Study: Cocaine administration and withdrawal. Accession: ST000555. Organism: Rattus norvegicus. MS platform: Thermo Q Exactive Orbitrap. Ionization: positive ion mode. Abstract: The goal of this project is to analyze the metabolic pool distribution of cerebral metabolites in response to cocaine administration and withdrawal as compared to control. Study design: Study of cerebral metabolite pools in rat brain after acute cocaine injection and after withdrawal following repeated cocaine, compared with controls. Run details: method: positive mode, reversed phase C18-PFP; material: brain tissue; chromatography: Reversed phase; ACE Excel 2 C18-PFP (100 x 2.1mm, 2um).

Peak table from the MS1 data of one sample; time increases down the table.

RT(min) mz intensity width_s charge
5.85 465.3 2.5e4 4 -
5.85 588.6 2.4e4 6 -
5.85 892.5 2.3e4 6 -
5.85 944.7 2.3e4 4 -
5.85 709.5 2.3e4 3 -
5.85 710.5 2.3e4 7 -
5.85 616.6 2.3e4 5 -
5.85 507.3 2.2e4 11 -
5.85 742.4 7.1e4 3 -
5.85 620.5 6.4e4 3 -
5.85 901.8 5.8e4 2 -
5.85 603.4 5.8e4 4 -
5.85 689.5 5.7e4 4 -
5.85 806.6 5.3e4 4 -
5.85 607.5 4.8e4 9 -
5.85 771.0 4.4e4 3 1
5.85 888.6 4.4e4 6 1
5.85 639.6 4.2e4 4 -
5.85 407.5 3.9e4 5 -
5.85 614.7 3.7e4 3 -
5.85 909.6 3.5e4 6 1
5.85 886.6 3.4e4 5 -
5.85 449.5 3.2e4 5 -
5.85 493.2 3.2e4 6 -
5.85 932.0 3.0e4 3 -
5.85 784.5 2.9e4 6 1
5.85 737.6 2.9e4 7 -
5.85 478.5 2.9e4 6 -
5.85 695.5 2.9e4 7 -
5.85 204.2 2.8e4 23 -
5.85 729.5 2.7e4 3 -
5.85 384.3 2.6e4 6 -
5.85 732.5 2.6e4 7 -
5.85 269.1 2.6e4 9 -
5.85 912.6 2.6e4 12 -
5.85 759.5 2.5e4 22 -
5.85 797.4 2.5e4 3 -
5.85 679.4 2.4e4 4 -
5.85 777.5 2.4e4 4 1
5.85 585.4 2.4e4 4 -
